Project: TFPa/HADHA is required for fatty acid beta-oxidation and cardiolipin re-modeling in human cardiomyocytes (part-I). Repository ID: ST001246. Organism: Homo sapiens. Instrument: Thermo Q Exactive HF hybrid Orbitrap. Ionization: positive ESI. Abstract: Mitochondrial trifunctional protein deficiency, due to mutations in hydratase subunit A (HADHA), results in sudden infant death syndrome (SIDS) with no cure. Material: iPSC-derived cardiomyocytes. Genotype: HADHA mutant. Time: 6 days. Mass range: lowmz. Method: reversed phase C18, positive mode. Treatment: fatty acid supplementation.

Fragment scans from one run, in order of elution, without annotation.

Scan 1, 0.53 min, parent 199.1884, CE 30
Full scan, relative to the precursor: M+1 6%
74.0964=2, 100.0758=1, 199.1887=100

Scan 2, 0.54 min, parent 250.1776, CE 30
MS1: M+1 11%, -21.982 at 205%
132.8269=1, 250.1777=100

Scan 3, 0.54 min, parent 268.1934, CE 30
184.0961=2, 211.1228=100, 253.1694=14, 268.1929=83

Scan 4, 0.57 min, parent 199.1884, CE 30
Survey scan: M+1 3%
74.0964=2, 100.0757=1, 199.1887=100

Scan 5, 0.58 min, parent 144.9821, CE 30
83.8370=15, 90.2015=16, 113.4213=17, 121.9662=100

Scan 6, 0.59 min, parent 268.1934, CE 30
183.0922=2, 184.0954=3, 211.1229=100, 253.1696=14, 268.1929=86

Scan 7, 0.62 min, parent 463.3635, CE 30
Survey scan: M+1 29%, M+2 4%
88.1121=100, 463.3640=3

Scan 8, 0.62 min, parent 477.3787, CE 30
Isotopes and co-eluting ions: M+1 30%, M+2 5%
102.1277=100, 376.2593=2

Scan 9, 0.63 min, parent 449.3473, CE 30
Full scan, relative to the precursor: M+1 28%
74.0964=100, 376.2593=15, 449.3481=8

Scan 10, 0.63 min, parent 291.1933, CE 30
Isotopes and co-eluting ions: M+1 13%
84.0137=23, 219.9059=23, 221.1544=21, 274.2158=100, 291.1938=40

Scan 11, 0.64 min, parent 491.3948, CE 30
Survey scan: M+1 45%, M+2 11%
74.0965=4, 116.1434=100

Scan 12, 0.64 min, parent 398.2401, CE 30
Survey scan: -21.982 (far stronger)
398.1193=1, 398.2412=100, 398.3379=1, 398.3640=1

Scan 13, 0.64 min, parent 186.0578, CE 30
84.9596=1, 93.0572=1, 106.0651=6, 168.0473=2, 186.0580=100

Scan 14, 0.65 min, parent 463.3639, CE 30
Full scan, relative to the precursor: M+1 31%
88.1121=100, 463.3636=4

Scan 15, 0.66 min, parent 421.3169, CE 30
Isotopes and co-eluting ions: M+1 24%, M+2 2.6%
302.1865=3, 376.2592=100, 394.2698=4, 421.3166=5

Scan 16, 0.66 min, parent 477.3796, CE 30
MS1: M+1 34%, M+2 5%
102.1277=100

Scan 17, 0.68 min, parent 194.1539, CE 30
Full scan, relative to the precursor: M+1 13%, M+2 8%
84.0442=1, 98.0599=1, 135.0440=7, 194.1538=100

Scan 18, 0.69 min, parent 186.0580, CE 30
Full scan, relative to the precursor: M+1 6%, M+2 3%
84.9598=1, 93.0573=1, 106.0651=6, 168.0477=2, 186.0580=100

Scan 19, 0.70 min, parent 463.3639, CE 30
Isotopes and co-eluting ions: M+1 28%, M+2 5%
88.1121=100, 463.3624=3

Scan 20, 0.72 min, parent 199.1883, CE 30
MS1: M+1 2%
74.0965=2, 199.1886=100

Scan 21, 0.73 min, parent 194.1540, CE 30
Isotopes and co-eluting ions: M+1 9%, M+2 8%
98.0600=1, 135.0440=7, 194.1538=100

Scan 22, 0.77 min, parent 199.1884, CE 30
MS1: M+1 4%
74.0965=2, 100.0758=1, 199.1886=100

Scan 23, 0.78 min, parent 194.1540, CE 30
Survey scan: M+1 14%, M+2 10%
98.0599=1, 135.0439=6, 194.1538=100

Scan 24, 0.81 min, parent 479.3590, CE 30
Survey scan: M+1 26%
88.1121=100

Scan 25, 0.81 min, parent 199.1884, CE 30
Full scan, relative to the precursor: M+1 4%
74.0965=2, 199.1887=100

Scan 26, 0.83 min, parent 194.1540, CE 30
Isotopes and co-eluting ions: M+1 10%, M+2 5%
98.0599=1, 135.0440=6, 194.1538=100

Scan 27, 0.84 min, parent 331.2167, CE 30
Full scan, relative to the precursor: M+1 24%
80.9473=1, 301.1677=1, 316.1959=2, 331.2166=100

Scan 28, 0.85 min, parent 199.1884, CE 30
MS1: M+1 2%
74.0964=2, 199.1887=100

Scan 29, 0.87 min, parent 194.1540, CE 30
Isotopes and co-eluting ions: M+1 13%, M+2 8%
98.0598=1, 135.0441=6, 194.1538=100

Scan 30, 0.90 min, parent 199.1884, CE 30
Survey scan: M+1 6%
74.0964=2, 100.0755=1, 199.1886=100

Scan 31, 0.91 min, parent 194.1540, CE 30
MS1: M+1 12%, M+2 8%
84.0443=1, 98.0600=1, 135.0439=6, 194.1538=100

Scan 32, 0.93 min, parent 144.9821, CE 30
96.2187=10, 121.9665=100

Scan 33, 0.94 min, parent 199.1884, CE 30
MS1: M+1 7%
74.0963=2, 100.0755=1, 199.1886=100

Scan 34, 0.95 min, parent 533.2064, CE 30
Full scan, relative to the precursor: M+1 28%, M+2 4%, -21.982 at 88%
212.8840=3, 304.2023=1, 415.1418=1, 533.2062=100

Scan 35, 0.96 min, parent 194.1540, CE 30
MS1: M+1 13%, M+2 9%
98.0598=1, 135.0440=6, 194.1539=100

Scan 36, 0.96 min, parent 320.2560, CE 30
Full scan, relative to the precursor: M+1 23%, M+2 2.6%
80.0600=1, 80.0655=1, 216.0841=1, 320.2557=100

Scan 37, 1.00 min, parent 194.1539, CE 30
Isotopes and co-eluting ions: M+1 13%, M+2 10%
98.0599=1, 135.0441=5, 194.1538=100

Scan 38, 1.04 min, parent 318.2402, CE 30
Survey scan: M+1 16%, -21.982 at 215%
318.2401=100

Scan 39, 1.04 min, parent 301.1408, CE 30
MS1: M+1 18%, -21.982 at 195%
214.7078=5, 301.1417=100

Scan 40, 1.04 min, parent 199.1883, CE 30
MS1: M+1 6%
74.0964=2, 199.1887=100

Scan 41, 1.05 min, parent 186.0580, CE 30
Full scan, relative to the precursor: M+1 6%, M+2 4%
84.9597=1, 93.0571=1, 106.0651=6, 168.0475=2, 186.0580=100

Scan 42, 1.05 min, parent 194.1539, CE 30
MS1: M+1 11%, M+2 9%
98.0599=1, 135.0440=6, 194.1538=100

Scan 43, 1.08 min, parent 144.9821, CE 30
77.9998=10, 121.9661=100

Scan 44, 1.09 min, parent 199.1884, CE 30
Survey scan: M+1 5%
74.0964=2, 199.1887=100

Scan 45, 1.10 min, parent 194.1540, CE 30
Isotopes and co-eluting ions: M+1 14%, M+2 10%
98.0601=1, 135.0441=5, 194.1539=100

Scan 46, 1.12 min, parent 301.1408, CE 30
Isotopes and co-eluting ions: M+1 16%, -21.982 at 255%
214.7266=3, 301.1418=100

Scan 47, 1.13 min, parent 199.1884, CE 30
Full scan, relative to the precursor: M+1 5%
74.0965=2, 100.0754=1, 199.1886=100

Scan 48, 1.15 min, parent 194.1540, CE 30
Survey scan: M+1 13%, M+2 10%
84.0444=1, 98.0600=1, 135.0440=7, 194.1538=100

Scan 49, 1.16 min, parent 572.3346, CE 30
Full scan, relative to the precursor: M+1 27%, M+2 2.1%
86.0964=8, 124.9999=4, 184.0733=100, 572.3326=5

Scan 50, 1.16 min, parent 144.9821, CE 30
104.1751=10, 121.9662=100

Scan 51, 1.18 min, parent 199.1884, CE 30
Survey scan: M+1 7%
74.0963=2, 199.1887=100

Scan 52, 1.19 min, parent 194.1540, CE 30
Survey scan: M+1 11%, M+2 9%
98.0598=1, 135.0440=6, 194.1539=100

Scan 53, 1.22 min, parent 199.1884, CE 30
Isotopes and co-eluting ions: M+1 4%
74.0965=2, 100.0756=1, 199.1887=100

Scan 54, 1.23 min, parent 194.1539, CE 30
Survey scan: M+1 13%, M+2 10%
84.0443=1, 98.0598=1, 135.0440=7, 194.1538=100

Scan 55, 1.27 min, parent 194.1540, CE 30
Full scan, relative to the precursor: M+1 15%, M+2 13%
84.0445=1, 98.0601=1, 135.0441=6, 194.1539=100

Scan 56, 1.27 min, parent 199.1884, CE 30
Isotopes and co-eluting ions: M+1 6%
74.0964=2, 199.1886=100

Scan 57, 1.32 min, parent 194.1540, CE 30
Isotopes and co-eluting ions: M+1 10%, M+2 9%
98.0601=1, 135.0440=7, 194.1538=100

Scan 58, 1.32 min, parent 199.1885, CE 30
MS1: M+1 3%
74.0964=2, 100.0753=1, 199.1886=100

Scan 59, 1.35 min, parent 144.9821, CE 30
85.8628=12, 113.6514=12, 121.9663=100

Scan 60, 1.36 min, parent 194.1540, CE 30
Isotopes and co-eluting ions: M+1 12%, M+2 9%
84.0443=1, 98.0596=1, 135.0439=5, 194.1538=100

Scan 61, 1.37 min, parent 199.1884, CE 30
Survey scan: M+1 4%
74.0964=2, 199.1886=100

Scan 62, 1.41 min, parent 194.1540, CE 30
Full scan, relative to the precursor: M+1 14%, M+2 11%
98.0598=1, 135.0440=5, 194.1538=100

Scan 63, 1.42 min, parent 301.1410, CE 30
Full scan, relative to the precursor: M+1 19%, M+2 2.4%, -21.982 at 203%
116.9738=1, 301.1415=100
